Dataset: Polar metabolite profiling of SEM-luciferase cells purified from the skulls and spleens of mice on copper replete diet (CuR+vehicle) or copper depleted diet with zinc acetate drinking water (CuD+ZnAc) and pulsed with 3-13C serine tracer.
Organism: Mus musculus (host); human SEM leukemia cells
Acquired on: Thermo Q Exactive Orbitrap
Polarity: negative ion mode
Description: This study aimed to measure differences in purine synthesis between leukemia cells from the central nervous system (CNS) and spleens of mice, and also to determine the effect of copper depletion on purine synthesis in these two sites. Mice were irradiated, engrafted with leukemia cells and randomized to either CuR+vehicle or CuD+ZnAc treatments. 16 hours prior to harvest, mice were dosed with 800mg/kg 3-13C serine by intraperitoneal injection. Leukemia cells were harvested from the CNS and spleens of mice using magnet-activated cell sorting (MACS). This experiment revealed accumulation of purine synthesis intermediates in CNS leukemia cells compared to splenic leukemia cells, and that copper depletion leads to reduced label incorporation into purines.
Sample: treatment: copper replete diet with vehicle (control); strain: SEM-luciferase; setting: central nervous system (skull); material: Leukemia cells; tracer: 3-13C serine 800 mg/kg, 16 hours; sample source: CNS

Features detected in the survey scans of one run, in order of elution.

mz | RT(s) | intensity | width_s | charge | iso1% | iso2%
323.063 | 612 | 3.1e6 | 31 | 1 | 14 | -
343.009 | 612 | 6.1e5 | 8 | - | - | -
222.024 | 612 | 3.5e5 | 13 | - | - | -
80.965 | 613 | 1.8e6 | 45 | - | - | -
447.060 | 613 | 1.5e6 | 15 | - | - | -
361.019 | 613 | 7.2e5 | 12 | - | - | -
380.066 | 613 | 6.6e5 | 13 | - | - | -
568.984 | 613 | 4.8e5 | 16 | - | - | -
382.552 | 613 | 4.2e5 | 14 | - | - | -
380.053 | 613 | 2.8e5 | 12 | - | - | -
172.026 | 613 | 2.4e5 | 12 | - | - | -
281.249 | 613 | 2.3e5 | 20 | - | - | -
291.037 | 613 | 1.7e5 | 13 | - | - | -
88.988 | 614 | 9.8e5 | 75 | - | - | -
493.065 | 614 | 3.6e5 | 14 | - | - | -
247.047 | 614 | 3.1e5 | 60 | - | - | -
263.041 | 614 | 2.8e5 | 15 | - | - | -
125.900 | 614 | 2.2e5 | 17 | - | - | -
630.142 | 614 | 2.1e5 | 9 | - | - | -
273.026 | 614 | 2.1e5 | 25 | - | - | -
433.063 | 614 | 2.1e5 | 8 | - | - | -
111.995 | 614 | 1.8e5 | 12 | - | - | -
153.031 | 614 | 1.5e5 | 13 | - | - | -
150.981 | 614 | 1.5e5 | 12 | - | - | -
389.018 | 615 | 1.0e6 | 14 | - | - | -
386.017 | 615 | 6.9e5 | 12 | - | - | -
426.043 | 615 | 4.9e5 | 10 | - | - | -
277.039 | 615 | 4.2e5 | 10 | - | - | -
388.022 | 615 | 4.2e5 | 7 | - | - | -
175.033 | 615 | 4.1e5 | 10 | - | - | -
405.014 | 615 | 3.9e5 | 12 | - | - | -
409.033 | 615 | 3.2e5 | 47 | - | - | -
394.017 | 615 | 2.9e5 | 13 | - | - | -
195.030 | 615 | 2.8e5 | 31 | - | - | -
182.014 | 615 | 2.5e5 | 12 | - | - | -
511.076 | 615 | 2.0e5 | 5 | - | - | -
297.244 | 615 | 1.8e5 | 8 | - | - | -
477.071 | 617 | 6.3e5 | 28 | - | - | -
168.043 | 617 | 2.1e5 | 15 | - | - | -
379.069 | 617 | 2.1e5 | 15 | - | - | -
190.012 | 617 | 2.0e5 | 13 | - | - | -
424.056 | 617 | 2.0e5 | 8 | - | - | -
128.010 | 617 | 2.0e5 | 12 | - | - | -
246.043 | 617 | 1.9e5 | 10 | - | - | -
299.881 | 617 | 1.8e5 | 17 | - | - | -
237.078 | 617 | 1.8e5 | 9 | - | - | -
392.017 | 618 | 3.3e5 | 14 | - | - | -
171.103 | 618 | 2.1e5 | 13 | - | - | -
155.000 | 619 | 3.4e6 | 13 | - | - | -
295.886 | 619 | 1.0e6 | 28 | - | - | -
203.068 | 619 | 3.5e5 | 14 | - | - | -
304.992 | 619 | 3.0e5 | 12 | - | - | -
180.031 | 619 | 1.8e5 | 8 | - | - | -
378.017 | 619 | 1.7e5 | 15 | - | - | -
127.004 | 620 | 3.8e6 | 22 | - | - | -
326.975 | 620 | 9.9e5 | 9 | - | - | -
249.062 | 620 | 4.7e5 | 17 | - | - | -
653.079 | 620 | 4.6e5 | 9 | - | - | -
226.997 | 620 | 2.4e5 | 20 | - | - | -
362.995 | 620 | 1.4e5 | 12 | - | - | -
478.074 | 620 | 1.4e5 | 7 | - | - | -
228.997 | 621 | 2.1e6 | 13 | - | - | -
157.012 | 621 | 1.3e6 | 10 | - | - | -
289.035 | 621 | 1.2e6 | 14 | - | - | -
207.051 | 621 | 2.3e5 | 20 | - | - | -
342.949 | 621 | 1.9e5 | 7 | - | - | -
285.050 | 622 | 1.8e6 | 17 | - | - | -
135.025 | 622 | 1.3e6 | 9 | - | - | -
437.020 | 622 | 1.1e6 | 9 | 1 | 21 | -
89.006 | 622 | 4.2e5 | 9 | - | - | -
427.967 | 622 | 3.6e5 | 10 | - | - | -
306.052 | 622 | 3.4e5 | 13 | - | - | -
269.213 | 622 | 2.7e5 | 92 | - | - | -
310.989 | 622 | 2.4e5 | 16 | - | - | -
399.043 | 622 | 2.2e5 | 12 | - | - | -
163.077 | 622 | 1.9e5 | 30 | - | - | -
461.905 | 622 | 1.9e5 | 9 | - | - | -
105.020 | 623 | 3.9e6 | 5 | - | - | -
307.049 | 623 | 1.1e6 | 16 | - | - | -
80.012 | 623 | 3.4e5 | 17 | - | - | -
210.983 | 623 | 3.3e5 | 33 | - | - | -
124.994 | 623 | 2.9e5 | 15 | - | - | -
267.016 | 623 | 2.3e5 | 8 | - | - | -
105.758 | 623 | 2.3e5 | 15 | - | - | -
459.001 | 623 | 2.3e5 | 7 | - | - | -
197.978 | 625 | 1.0e6 | 42 | - | - | -
535.039 | 625 | 6.6e5 | 13 | 1 | 24 | -
311.063 | 625 | 3.5e5 | 16 | - | - | -
109.041 | 625 | 3.2e5 | 52 | - | - | -
171.140 | 625 | 1.8e5 | 20 | - | - | -
161.027 | 625 | 1.8e5 | 5 | - | - | -
217.036 | 626 | 1.5e6 | 20 | - | - | -
279.054 | 626 | 8.9e5 | 16 | - | - | -
195.052 | 626 | 5.6e5 | 23 | - | - | -
153.991 | 626 | 5.3e5 | 27 | - | - | -
522.043 | 626 | 4.1e5 | 15 | - | - | -
184.002 | 626 | 3.9e5 | 10 | - | - | -
91.040 | 626 | 2.1e5 | 16 | - | - | -
127.041 | 626 | 1.4e5 | 12 | - | - | -
415.038 | 627 | 1.8e6 | 16 | 1 | 18 | -
135.035 | 627 | 1.5e6 | 14 | - | - | -
134.988 | 627 | 5.6e5 | 15 | - | - | -
312.465 | 627 | 4.9e5 | 10 | - | - | -
453.022 | 627 | 4.5e5 | 14 | - | - | -
207.005 | 627 | 4.0e5 | 13 | - | - | -
135.039 | 627 | 3.4e5 | 18 | - | - | -
438.984 | 627 | 3.1e5 | 12 | - | - | -
278.057 | 627 | 3.0e5 | 15 | - | - | -
328.938 | 627 | 2.1e5 | 13 | - | - | -
298.157 | 627 | 2.1e5 | 13 | - | - | -
104.036 | 627 | 2.0e5 | 12 | - | - | -
508.999 | 628 | 1.6e6 | 15 | 1 | 13 | -
587.033 | 628 | 8.4e5 | 14 | - | - | -
570.967 | 628 | 6.8e5 | 16 | 1 | 42 | -
483.045 | 628 | 5.9e5 | 14 | - | - | -
173.046 | 628 | 3.4e5 | 99 | - | - | -
333.020 | 628 | 3.1e5 | 25 | - | - | -
337.332 | 628 | 2.3e5 | 9 | - | - | -
685.012 | 628 | 2.1e5 | 14 | - | - | -
456.994 | 629 | 1.3e6 | 17 | 1 | 24 | -
735.986 | 629 | 1.0e6 | 13 | 1 | 28 | 19
546.504 | 629 | 9.9e5 | 8 | 2 | 67 | -
367.488 | 629 | 5.0e5 | 14 | - | - | -
565.963 | 629 | 4.8e5 | 6 | - | - | -
135.073 | 629 | 4.4e5 | 16 | - | - | -
528.462 | 629 | 4.3e5 | 10 | - | - | -
668.981 | 629 | 4.0e5 | 13 | - | - | -
563.936 | 629 | 3.8e5 | 16 | - | - | -
170.958 | 629 | 3.3e5 | 18 | - | - | -
152.987 | 629 | 2.8e5 | 18 | - | - | -
224.057 | 629 | 2.7e5 | 35 | - | - | -
156.013 | 629 | 2.4e5 | 9 | - | - | -
417.009 | 629 | 2.4e5 | 16 | - | - | -
490.248 | 629 | 2.3e5 | 7 | - | - | -
135.011 | 629 | 1.6e5 | 10 | - | - | -
252.491 | 630 | 1.6e6 | 14 | 2 | 25 | -
158.926 | 630 | 1.1e6 | 16 | - | - | -
281.464 | 630 | 8.8e5 | 10 | 2 | 37 | -
197.996 | 630 | 8.0e5 | 18 | - | - | -
587.982 | 630 | 6.4e5 | 16 | 1 | 43 | -
135.037 | 630 | 6.0e5 | 18 | - | - | -
533.207 | 630 | 5.9e5 | 21 | - | - | -
549.940 | 630 | 5.4e5 | 17 | - | - | -
98.490 | 630 | 4.2e5 | 16 | - | - | -
573.966 | 630 | 3.9e5 | 14 | - | - | -
933.023 | 630 | 3.2e5 | 13 | - | - | -
126.500 | 630 | 3.2e5 | 15 | - | - | -
603.992 | 630 | 2.3e5 | 17 | - | - | -
317.053 | 630 | 2.2e5 | 10 | - | - | -
277.944 | 630 | 2.1e5 | 13 | - | - | -
291.037 | 630 | 1.8e5 | 10 | - | - | -
264.474 | 632 | 2.1e6 | 15 | 2 | 19 | -
392.905 | 632 | 1.7e6 | 14 | 1 | 22 | -
603.969 | 632 | 1.7e6 | 15 | - | - | -
284.979 | 632 | 1.6e6 | 17 | 2 | 35 | -
625.938 | 632 | 1.4e6 | 16 | 1 | 40 | 21
543.945 | 632 | 5.2e5 | 16 | - | - | -
189.052 | 632 | 5.2e5 | 21 | - | - | -
368.010 | 632 | 4.8e5 | 16 | - | - | -
365.521 | 632 | 4.7e5 | 15 | - | - | -
290.969 | 632 | 3.9e5 | 16 | - | - | -
293.052 | 632 | 2.9e5 | 22 | - | - | -
134.989 | 632 | 2.8e5 | 8 | - | - | -
441.000 | 632 | 2.8e5 | 12 | - | - | -
732.052 | 632 | 2.8e5 | 13 | - | - | -
182.976 | 632 | 2.7e5 | 31 | - | - | -
335.044 | 632 | 2.6e5 | 64 | - | - | -
128.038 | 632 | 2.6e5 | 6 | - | - | -
511.077 | 632 | 2.5e5 | 17 | - | - | -
293.487 | 632 | 2.5e5 | 15 | - | - | -
335.017 | 632 | 2.2e5 | 57 | - | - | -
366.972 | 632 | 2.0e5 | 8 | - | - | -
346.057 | 633 | 2.6e6 | 22 | 1 | 19 | -
282.523 | 633 | 1.8e6 | 13 | - | - | -
869.054 | 633 | 8.8e5 | 12 | - | - | -
424.043 | 633 | 6.9e5 | 21 | - | - | -
282.463 | 633 | 6.1e5 | 13 | - | - | -
135.051 | 633 | 6.1e5 | 69 | - | - | -
278.953 | 633 | 4.9e5 | 9 | - | - | -
547.223 | 633 | 3.5e5 | 22 | - | - | -
158.922 | 633 | 2.9e5 | 13 | - | - | -
558.914 | 633 | 2.8e5 | 13 | - | - | -
254.973 | 633 | 2.2e5 | 54 | - | - | -
545.969 | 634 | 9.5e5 | 15 | 1 | 39 | -
243.015 | 634 | 8.9e5 | 15 | - | - | -
135.025 | 634 | 8.9e5 | 18 | - | - | -
417.024 | 634 | 8.6e5 | 15 | - | - | -
519.192 | 634 | 5.7e5 | 17 | - | - | -
200.994 | 634 | 5.7e5 | 16 | - | - | -
465.979 | 634 | 3.6e5 | 8 | - | - | -
689.060 | 634 | 2.9e5 | 14 | - | - | -
163.062 | 634 | 2.4e5 | 15 | - | - | -
723.917 | 634 | 2.3e5 | 10 | - | - | -
289.116 | 635 | 8.6e5 | 12 | - | - | -
286.479 | 635 | 3.5e5 | 15 | - | - | -
445.006 | 635 | 2.6e5 | 9 | - | - | -
189.022 | 635 | 1.9e5 | 20 | - | - | -
213.008 | 635 | 1.7e5 | 9 | - | - | -
171.103 | 635 | 1.6e5 | 20 | - | - | -
304.983 | 636 | 9.1e5 | 22 | - | - | -
